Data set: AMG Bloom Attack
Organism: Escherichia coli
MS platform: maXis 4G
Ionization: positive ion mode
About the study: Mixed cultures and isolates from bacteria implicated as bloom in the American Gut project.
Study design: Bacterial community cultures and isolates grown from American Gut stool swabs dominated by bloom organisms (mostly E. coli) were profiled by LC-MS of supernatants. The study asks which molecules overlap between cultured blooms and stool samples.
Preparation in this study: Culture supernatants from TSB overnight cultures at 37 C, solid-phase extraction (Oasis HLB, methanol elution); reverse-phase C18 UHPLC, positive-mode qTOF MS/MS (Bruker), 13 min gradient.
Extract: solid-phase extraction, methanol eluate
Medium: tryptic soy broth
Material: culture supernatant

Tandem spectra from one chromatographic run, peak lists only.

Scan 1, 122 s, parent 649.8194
110.0693 11
166.0602 8
176.0815 8
193.1071 10
204.0770 7
207.1229 7
217.1178 40
221.1032 21
235.1191 19
266.1245 9
285.1017 20
310.1414 8
314.1717 100
315.1746 14
349.1633 11
363.1811 9
413.1599 16
493.2385 20
493.7378 9
541.7620 11
542.2636 8
649.8190 75

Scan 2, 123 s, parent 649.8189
110.0703 11
155.0918 8
166.0614 7
176.0815 8
193.1075 8
217.1184 39
221.1033 26
235.1186 19
266.1229 7
276.1077 7
285.1022 21
314.1706 100
315.1755 16
349.1620 9
363.1806 9
388.1707 9
413.1605 16
493.2377 17
493.7416 11
541.7638 15
542.2642 8
649.8180 100

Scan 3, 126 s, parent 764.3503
129.0980 3
147.1095 6
167.0786 7
178.0467 4
185.0886 7
195.0726 3
196.0567 13
213.0829 6
217.1289 15
218.1329 2
226.1525 3
244.1235 2
244.1601 24
245.1221 2
245.1627 3
259.0688 6
277.0794 12
429.2074 2
488.2770 5
576.2903 3
700.3519 4
764.3511 100

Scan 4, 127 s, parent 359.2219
83.0576 13
84.0431 18
84.0777 19
86.0937 100
87.0973 11
110.0686 30
116.0673 17
129.0958 19
132.0971 11
136.0700 10
156.0762 10
175.1150 10
181.0937 12
183.1082 18
214.1525 10
225.1128 13
228.1301 19
229.1134 21
242.1469 41
243.1494 12
244.1598 16
246.1347 19

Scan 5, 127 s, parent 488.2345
86.0925 29
116.0662 17
120.0759 70
130.0450 14
147.0705 27
183.1425 25
197.1206 18
216.1159 14
217.1261 61
244.1208 100
245.1208 83
263.0966 29
263.1310 38
291.1603 12
310.2040 13
341.1700 73
342.1729 22
387.2116 37
406.2183 16
444.7016 13
486.2755 90
488.2337 97

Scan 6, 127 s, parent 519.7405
84.0773 3
91.0504 4
119.0450 6
120.0768 4
129.0974 9
130.0450 4
136.0705 49
137.0739 5
147.0387 5
147.0703 7
181.0920 8
239.1424 3
240.1261 3
244.1215 18
292.1201 7
388.6731 5
389.1719 2
397.1853 11
397.6855 5
405.6984 100
406.1995 49
406.7018 13

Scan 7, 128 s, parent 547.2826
86.0916 20
110.0653 68
111.0677 4
130.0419 4
136.0689 4
137.0641 29
147.0696 11
156.0688 4
165.0576 18
173.1198 20
193.0519 16
201.1142 15
209.0938 4
227.1031 18
234.0973 27
314.1929 7
347.1753 9
401.2190 7
443.1822 8
532.2261 100
533.2284 17
547.2809 5

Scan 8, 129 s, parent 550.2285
86.0899 5
110.0636 38
111.0656 2
137.0618 17
138.0621 2
147.0668 2
165.0552 13
173.1171 4
193.0483 9
201.1103 4
209.0901 3
227.0993 13
234.0943 7
314.1864 2
347.1714 2
415.1815 3
443.1770 8
461.1849 2
532.2181 100
533.2206 25
534.2238 4
550.2280 35

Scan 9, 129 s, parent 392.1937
86.0899 19
110.0635 7
116.0625 4
120.0722 3
129.0939 1
136.0662 8
143.1087 2
164.0609 5
182.0695 4
183.1372 100
184.1406 8
211.1304 62
212.1322 7
249.1443 5
251.1357 2
277.1458 2
279.1259 2
295.1476 17
296.1465 2
305.1349 2
376.1662 1
392.1947 34

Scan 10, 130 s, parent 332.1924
84.0374 9
86.0888 100
87.0911 5
110.0617 7
118.0757 9
130.0386 5
142.1111 7
173.1144 10
176.0687 7
185.1506 37
186.1539 6
187.1295 44
197.1135 5
213.1417 16
215.1222 45
216.1243 6
219.1167 74
221.0868 14
231.1535 7
249.0786 18
306.0954 16
332.1916 9

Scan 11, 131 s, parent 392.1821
84.0354 12
84.0722 32
86.0875 77
110.0606 58
116.0588 95
120.0693 22
129.0897 28
133.0475 10
136.0630 98
137.0666 11
147.0979 10
164.0559 14
183.1330 94
211.1244 56
217.1147 10
244.1423 37
249.1375 100
250.1378 17
277.1293 34
279.1187 18
295.1385 18
392.1812 39

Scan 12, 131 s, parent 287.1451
84.0358 9
84.0726 2
85.0557 3
86.0869 6
106.0400 4
110.0598 2
112.0756 8
116.0586 8
120.0687 13
129.0903 2
130.0523 2
156.0639 3
158.0779 3
175.1022 3
184.1148 3
217.0641 3
217.1151 2
227.1174 2
228.1017 2
243.1559 2
245.1080 5
287.1456 100

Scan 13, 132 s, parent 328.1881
84.0702 3
86.0858 10
104.0403 6
110.0581 1
126.0406 2
129.0876 3
136.0611 4
147.0954 2
169.1144 10
175.0716 3
183.1293 5
185.1447 6
197.1070 14
198.1101 2
203.0627 3
211.1212 3
213.1379 2
229.1301 100
230.1329 11
231.1392 3
244.1392 4
328.1879 24

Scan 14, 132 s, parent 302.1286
84.0342 55
84.0704 11
86.0859 15
98.0489 13
102.0442 11
110.0601 9
112.0633 8
116.0570 12
129.0887 9
130.0352 75
136.0608 94
137.0596 13
147.0601 28
169.1152 45
197.1076 92
198.1086 8
215.1059 30
227.0793 44
233.1031 37
244.1034 100
245.1058 11
261.0958 30

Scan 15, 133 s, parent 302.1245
84.0332 81
84.0695 16
86.0850 15
98.0474 11
101.0573 10
102.0411 9
115.0717 11
116.0567 15
119.0338 8
130.0335 73
136.0590 100
137.0585 9
147.0575 33
169.1136 37
197.1051 92
198.1080 11
215.1030 22
227.0738 40
233.1003 38
244.0991 91
245.1029 10
261.0906 34

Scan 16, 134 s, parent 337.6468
84.0669 48
86.0831 7
91.0391 6
101.0918 4
110.0542 6
116.0523 100
117.0544 5
120.0625 10
129.0818 22
136.0546 55
155.0950 5
181.1046 11
182.1018 6
183.1204 5
200.1091 5
233.0925 8
244.1300 5
261.0836 8
281.1551 8
282.1389 4
299.1632 34
300.1660 6

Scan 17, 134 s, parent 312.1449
83.0470 9
84.0664 6
86.0828 12
110.0522 4
110.0790 7
112.0689 4
120.0617 6
122.0777 12
139.1015 98
140.1045 6
153.0793 3
167.0919 68
168.0966 8
183.0957 7
195.0833 100
196.0869 15
200.1209 5
201.0913 4
213.0562 4
229.1194 3
272.0935 12
284.1548 11

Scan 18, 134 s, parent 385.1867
84.0303 4
86.0825 24
110.0539 12
127.0667 60
155.0577 100
156.0593 7
183.1225 8
211.1130 4
215.1069 26
217.0880 4
231.1354 6
240.1345 31
241.1375 3
266.0857 3
268.1247 42
269.1266 5
272.1202 8
315.1053 4
328.1740 5
339.1892 4
363.1226 8
385.1873 21

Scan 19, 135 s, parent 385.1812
84.0667 3
86.0812 22
110.0524 7
127.0650 50
128.0667 4
155.0556 74
156.0577 5
169.1050 4
171.0847 5
183.1180 4
215.1034 100
216.1059 11
231.1327 3
240.1312 21
268.1211 31
269.1240 4
272.1157 36
273.1192 4
328.1686 3
339.1846 6
363.1176 4
385.1807 21

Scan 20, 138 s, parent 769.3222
86.0774 1
127.0591 4
155.0491 9
169.0972 2
171.0771 1
215.0941 51
216.0966 5
226.1087 1
254.0961 1
268.1100 2
272.1039 16
273.1071 2
339.1687 1
367.1571 1
385.1643 100
386.1674 21
387.1683 2

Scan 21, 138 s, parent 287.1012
84.0248 5
84.0607 5
86.0770 21
110.0464 10
112.0623 5
116.0454 100
117.0471 8
120.0551 26
121.0599 4
127.0592 12
129.0752 9
142.0668 26
153.0319 5
157.0789 5
169.0721 11
186.0941 15
197.0609 5
214.0831 46
215.0873 7
217.0901 4
245.0743 5
245.1175 4

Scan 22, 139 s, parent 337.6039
84.0246 8
101.0470 2
115.0601 2
120.0526 2
130.0199 16
136.0444 13
143.0852 76
144.0878 5
147.0431 21
148.0472 2
171.0740 18
226.0698 2
227.0513 13
228.0554 2
233.0761 16
234.0797 3
244.0747 100
245.0780 11
246.0774 2
261.0652 12
262.0688 2
268.1068 4

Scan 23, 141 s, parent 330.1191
84.0583 11
86.0740 60
104.0246 25
110.0430 7
118.0559 11
128.0736 100
129.0735 14
130.0346 9
147.0742 9
173.0856 7
175.0489 11
185.0829 20
185.1174 39
195.0632 22
203.0334 9
213.0694 35
213.1058 24
217.0629 28
217.0996 8
244.1021 16
284.1222 8
330.1196 24

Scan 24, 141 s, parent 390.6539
84.0222 3
84.0588 36
86.0734 6
129.0693 12
130.0159 8
147.0385 25
169.0903 4
181.0875 5
183.1025 18
197.0779 5
197.1152 6
200.1239 3
211.0907 10
227.0461 10
244.0672 100
245.0692 10
310.1342 5
313.1815 3
323.1615 5
341.1342 8
341.1667 13
342.1724 3

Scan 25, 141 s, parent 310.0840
84.0210 5
84.0569 22
86.0727 9
104.0240 85
105.0257 5
110.0403 5
116.0388 16
120.0472 24
129.0668 14
130.0141 7
130.0502 15
147.0731 17
201.0680 4
217.0747 16
226.0953 8
238.0654 6
244.0998 100
245.0677 9
245.0959 12
251.0550 5
279.0429 7
286.0875 8

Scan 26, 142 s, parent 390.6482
84.0572 49
86.0720 12
101.0800 5
110.0413 4
120.0476 6
129.0672 19
130.0137 13
147.0362 29
169.0872 6
181.0849 6
183.1002 16
197.0766 5
197.1126 5
200.1208 5
211.0888 5
219.1008 5
227.0426 11
244.0637 100
245.0648 11
310.1294 6
341.1289 5
341.1637 12

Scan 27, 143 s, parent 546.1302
116.0355 17
136.0346 25
137.0367 2
143.0750 12
171.0616 7
215.0756 2
233.0592 47
234.0620 7
261.0458 78
262.0487 13
268.0860 15
269.0874 2
279.0512 11
280.0554 2
376.0753 100
377.0775 22
378.0798 2
403.1148 4
431.1017 8
432.1029 2
443.0883 2
546.1307 5

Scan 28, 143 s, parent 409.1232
83.0349 8
86.0701 9
98.0659 4
110.0377 4
112.0779 6
120.0437 4
139.0810 35
141.0958 6
153.0568 24
167.0670 28
169.0823 18
181.0426 8
195.0546 67
196.0580 6
197.0695 32
198.0722 3
215.0748 100
216.0772 10
294.0951 5
298.0878 50
299.0927 6
365.1473 4

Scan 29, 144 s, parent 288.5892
83.0331 3
86.0688 26
87.0719 2
93.0140 2
95.0295 3
110.0362 100
111.0388 6
116.0337 76
117.0371 5
138.0226 4
161.0579 4
178.0782 26
179.0812 2
181.0516 1
183.0913 3
206.0641 4
211.0777 2
223.0856 38
224.0872 5
234.0535 1
251.0724 46
252.0748 8

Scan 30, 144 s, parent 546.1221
86.0688 4
116.0339 7
136.0324 27
143.0730 4
171.0587 3
183.0922 14
189.0641 4
211.0783 15
215.0715 5
233.0558 20
234.0578 3
235.0705 8
261.0421 37
262.0447 6
263.0555 5
268.0812 7
279.0472 4
286.0872 100
287.0907 13
376.0699 46
377.0732 8
431.0954 3

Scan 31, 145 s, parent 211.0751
86.0676 11
87.0697 1
98.0272 4
114.0534 3
127.0446 1
137.0251 1
138.0818 6
153.0140 1
154.0226 10
155.0275 1
155.1038 3
183.0896 10
184.0935 1
194.0527 1
211.0750 100

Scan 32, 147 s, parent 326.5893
84.0135 7
86.0648 31
101.0347 2
115.0446 3
130.0027 15
147.0237 23
169.0733 25
170.0752 2
183.0840 2
185.0990 42
186.1010 5
191.0790 4
197.0584 16
198.0586 3
211.0686 3
213.0842 17
226.0392 2
227.0219 15
244.0423 100
245.0454 11
310.1028 15
311.1044 2

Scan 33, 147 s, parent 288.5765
83.0300 3
86.0648 28
87.0676 1
93.0098 2
95.0261 3
110.0314 100
111.0336 6
116.0286 94
117.0318 5
138.0169 5
161.0513 5
178.0706 22
179.0731 2
183.0842 3
206.0551 3
211.0691 3
217.0724 1
223.0760 43
224.0784 6
234.0410 1
251.0605 54
252.0634 9

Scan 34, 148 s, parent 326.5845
84.0130 10
86.0634 41
116.0272 14
128.0583 66
130.0009 13
147.0217 13
159.0312 9
169.0700 20
185.0598 7
185.0960 34
195.0399 13
197.0552 15
209.0263 7
213.0442 17
213.0813 11
217.0397 18
227.0186 12
229.0702 7
244.0384 100
245.0269 14
310.0976 16
322.0688 7

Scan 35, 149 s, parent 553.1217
86.0623 6
87.0204 3
167.0175 6
183.0787 5
184.0373 3
195.0011 4
211.0632 9
212.0213 12
229.0663 30
230.0249 20
230.0690 4
239.0473 4
244.0353 8
245.0193 6
309.0252 8
325.0630 19
326.0475 5
343.0665 10
440.0823 16
441.0821 4
536.1018 3
553.1220 100

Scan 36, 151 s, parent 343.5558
86.0588 8
112.0384 17
116.0193 4
120.0289 8
127.0318 11
142.0361 31
142.0619 6
155.0151 7
156.0275 17
157.0390 7
169.0350 14
183.0710 5
186.0558 15
197.0177 8
214.0378 35
215.0433 5
216.0401 4
217.0394 6
229.0565 100
230.0598 13
231.0363 4
311.0481 8

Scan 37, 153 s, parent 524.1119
86.0572 12
116.0182 28
169.0582 72
170.0603 7
183.0682 3
185.0828 19
197.0407 100
198.0438 11
211.0493 4
213.0653 21
214.0665 3
215.0434 7
310.0748 40
311.0777 7
312.0532 100
313.0562 16
326.0648 3
381.1162 11
409.0993 33
410.1025 6
425.0881 6
524.1104 8

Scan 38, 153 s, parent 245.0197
83.9948 1
86.0594 3
98.0163 5
103.0068 2
111.9753 1
120.0263 27
121.0290 2
125.0149 1
130.9899 1
132.0432 1
133.0085 1
137.0084 1
148.0041 1
152.9989 4
154.0050 30
155.0049 2
172.0354 5
173.0359 1
217.0386 7
218.0292 1
227.9989 1
245.0198 100

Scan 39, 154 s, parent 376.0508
86.0561 7
103.0067 2
110.0203 3
116.0163 2
120.0253 42
121.0282 4
132.0414 2
178.0505 2
183.0676 5
185.0802 3
211.0475 2
213.0619 2
217.0345 16
218.0384 2
223.0536 1
229.0503 100
230.0516 11
233.0573 2
244.0173 3
245.0158 18
246.0175 2
376.0510 30

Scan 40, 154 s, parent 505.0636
86.0546 7
116.0142 1
118.9920 2
136.0107 22
137.0134 2
183.0620 2
229.0463 100
230.0489 11
249.0423 10
250.0455 1
277.0228 3

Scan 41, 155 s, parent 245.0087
91.0087 1
93.0227 1
98.0120 10
99.0178 1
103.0037 1
105.0180 1
120.0213 43
121.0240 3
125.0101 1
130.9844 2
137.0034 1
148.0037 1
152.9908 6
153.9979 28
155.0005 2
172.0284 4
173.0307 1
217.0273 9
218.0334 1
245.0089 100

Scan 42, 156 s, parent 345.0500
86.0527 26
92.9979 3
110.0157 100
111.0173 5
116.0123 32
137.9970 6
165.9777 6
178.0451 34
179.0483 4
183.0591 7
206.0263 4
211.0388 4
217.0421 7
223.0447 52
224.0469 6
229.0412 67
230.0435 9
234.0081 5
251.0253 89
252.0280 10
319.0534 3
324.0673 3

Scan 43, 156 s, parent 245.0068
98.0105 8
103.0022 3
105.0194 1
120.0203 46
121.0229 4
125.0077 2
126.0157 1
130.9839 1
131.9869 1
137.0032 1
148.0029 2
152.9901 5
153.9966 27
154.9979 1
172.0256 5
173.0303 1
189.0413 1
197.0276 1
200.0056 1
217.0252 10
218.0256 2
245.0069 100

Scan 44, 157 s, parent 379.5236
84.0025 23
102.0041 45
118.0283 100
120.0218 38
141.0327 14
143.0479 60
169.0145 11
169.0508 9
171.0294 46
183.0235 14
199.0117 26
217.0281 83
218.0311 11
226.9922 58
229.0080 34
245.0093 72
246.0118 11
268.0358 56
316.0127 11
326.0114 14
342.0157 9
344.0143 80

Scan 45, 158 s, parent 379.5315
84.0043 29
102.0068 50
118.0302 100
120.0239 37
141.0350 11
143.0502 62
169.0186 12
171.0339 58
183.0259 16
194.0313 14
199.0148 32
217.0328 100
218.0345 11
226.9974 66
229.0116 39
245.0145 99
268.0412 55
316.0168 14
326.0194 28
342.0217 12
344.0221 94
345.0254 12

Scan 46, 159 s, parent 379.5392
84.0061 16
86.0573 14
102.0088 45
118.0329 100
120.0270 40
141.0392 10
143.0540 62
169.0227 19
169.0584 12
171.0370 47
183.0304 13
199.0173 24
217.0367 83
218.0429 12
226.9988 50
229.0193 23
244.0209 22
245.0197 65
268.0468 52
316.0244 10
326.0296 12
344.0289 72

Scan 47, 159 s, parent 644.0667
120.0271 11
127.0299 24
155.0130 22
180.0328 5
183.0663 6
199.0190 13
217.0359 18
227.0009 13
229.0202 6
229.0525 100
230.0548 10
245.0188 8
268.0461 5
302.0146 8
341.0303 7
344.0297 44
345.0320 7
376.0556 8
530.0626 68
531.0646 24
588.0413 41
589.0435 15

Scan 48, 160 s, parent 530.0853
86.0615 2
120.0323 7
127.0352 23
128.0387 2
155.0194 23
156.0221 2
183.0767 2
217.0459 2
229.0627 100
230.0660 13
231.0681 2
256.0430 1
274.0477 4
284.0250 4
302.0291 13
303.0303 2
371.0606 2
376.0726 7
377.0738 1
399.0432 3
512.0806 1
530.0843 13

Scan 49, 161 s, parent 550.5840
120.0340 3
127.0375 5
133.0098 4
136.0235 24
155.0223 18
183.0793 9
213.0070 9
217.0514 11
230.0264 100
231.0286 11
235.0552 15
236.0576 3
240.0795 3
245.0358 9
252.0387 4
263.0397 8
337.0964 11
338.1000 3
360.0557 4
365.0803 16
366.0834 4
399.0509 3

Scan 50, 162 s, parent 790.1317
120.0372 10
127.0406 8
136.0267 20
137.0269 2
155.0260 17
183.0831 3
217.0557 8
229.0728 42
230.0327 2
230.0766 5
233.0450 12
245.0403 6
261.0300 9
262.0349 2
286.0743 18
287.0765 2
337.1045 2
383.0928 19
384.0955 3
390.0435 4
530.1076 4
790.1323 100

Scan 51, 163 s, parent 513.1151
84.0152 13
86.0664 6
101.0360 6
118.0455 8
120.0396 26
126.0130 9
167.0630 6
169.0762 7
171.0917 32
195.0477 9
197.0620 10
199.0414 9
199.0768 15
217.0604 29
227.0263 16
245.0318 100
246.0344 12
342.0672 19
344.0659 20
455.1136 16
472.1327 8
486.1079 6

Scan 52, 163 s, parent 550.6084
86.0665 3
116.0312 4
120.0388 5
127.0443 4
133.0161 4
136.0298 30
155.0289 17
183.0878 9
213.0158 9
217.0605 14
230.0364 100
231.0374 11
235.0646 16
240.0901 4
245.0454 8
252.0498 5
263.0510 9
337.1098 12
360.0733 4
365.0952 19
366.0988 4
399.0715 3

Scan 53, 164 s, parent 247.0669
91.0250 8
98.0276 4
100.0441 10
113.0019 6
117.0330 7
120.0421 100
121.0433 6
129.0321 4
130.0197 3
156.0323 9
166.0105 3
174.0724 29
175.0703 3
198.0790 3
201.0385 4
202.0601 16
203.0646 4
219.0801 29
220.0825 6
225.0681 5
229.0011 3
247.0653 74

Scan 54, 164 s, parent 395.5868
86.0684 31
110.0360 33
116.0329 33
118.0291 32
120.0426 50
130.0216 36
132.0393 36
136.0328 60
144.0354 30
145.0298 100
156.0307 42
157.0254 43
168.0263 33
182.0259 26
203.0169 48
217.0299 76
217.0668 20
218.0326 22
228.0201 27
229.0263 88
229.0819 57
394.0513 39

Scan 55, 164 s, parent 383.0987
86.0687 16
110.0340 5
116.0333 100
117.0361 5
119.0215 7
120.0466 5
134.0287 17
136.0427 18
226.0629 5
229.0782 7
241.1192 5
247.0782 8
250.0456 5
255.0780 28
256.0843 5
275.0648 15
299.0574 45
300.0559 4
323.1153 6
327.0440 5
381.0240 5
381.0903 11

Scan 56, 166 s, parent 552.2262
86.0724 14
98.0317 3
116.0368 4
136.0374 2
155.0387 2
183.0995 22
184.1012 3
211.0865 25
212.0908 5
215.0805 2
229.0927 100
230.0533 5
230.0953 11
231.0512 2
306.1360 2
324.1407 28
325.1425 3
342.1473 12
365.1198 2
421.1678 4
439.1728 9
552.2267 84

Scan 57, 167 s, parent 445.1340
86.0739 6
119.0199 3
120.0499 10
127.0542 12
136.0410 100
137.0437 8
155.0423 19
217.0804 26
218.0810 4
229.0973 60
230.1009 8
235.0859 64
236.0887 8
245.0675 21
263.0739 18
286.1054 16
337.1414 3
360.0998 5
383.1339 65
384.1359 10
399.1039 33
400.1078 8

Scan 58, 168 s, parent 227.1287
86.0779 57
98.0750 2
111.0326 1
114.0196 1
114.0659 10
126.0658 2
128.0334 1
141.0722 1
142.0353 1
143.0866 1
152.0772 1
154.1282 12
155.1279 2
171.0776 4
181.0574 1
182.1160 19
183.0531 3
183.1200 2
199.1385 13
199.1691 1
200.1408 3
227.1291 100

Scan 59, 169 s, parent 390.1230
84.0264 9
86.0778 46
120.0549 100
121.0582 7
130.0379 6
132.0742 51
166.0525 41
167.0570 7
183.0540 7
184.0389 11
184.0566 9
185.0400 5
197.0884 21
198.0902 4
229.0492 10
229.1067 4
230.0525 13
231.0666 44
232.0679 8
247.0904 4
259.0521 4
279.1147 6

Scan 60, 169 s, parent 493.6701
86.0770 16
116.0458 100
120.0551 15
127.0605 9
136.0466 57
137.0474 7
155.0490 30
156.0518 6
183.1118 11
215.0965 8
217.0903 20
229.1084 20
235.0966 28
245.0779 12
252.0804 6
263.0862 17
337.1527 18
365.1446 20
366.1474 7
383.1541 6
399.1203 16
480.1888 10

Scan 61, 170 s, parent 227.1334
84.0582 1
86.0788 39
87.0828 2
96.0254 1
98.0785 2
99.0582 1
108.0574 1
109.0572 1
112.0341 1
114.0682 6
154.1288 8
155.1358 2
170.0698 2
171.0817 2
181.0638 4
182.1190 11
183.0579 3
183.1229 1
199.1433 12
200.1483 4
211.0679 2
227.1330 100

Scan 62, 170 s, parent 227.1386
82.0550 2
86.0817 43
112.0425 1
114.0714 10
115.0334 1
115.1065 2
125.0871 1
141.0790 1
143.0808 1
154.0953 1
154.1332 15
164.1223 1
165.0442 1
180.0766 1
181.0673 2
182.1275 10
183.1245 3
198.0769 1
199.1468 12
200.0363 2
200.1480 3
227.1386 100

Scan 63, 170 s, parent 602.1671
86.0824 8
116.0512 54
120.0608 20
167.0544 24
215.0484 7
217.0988 82
218.1010 10
229.1167 12
230.0768 9
245.0880 55
246.0911 13
263.0961 18
330.1128 8
340.0779 71
341.0810 14
360.1346 100
361.1371 23
459.1321 54
460.1344 13
487.1234 32
488.1248 11
602.1677 12
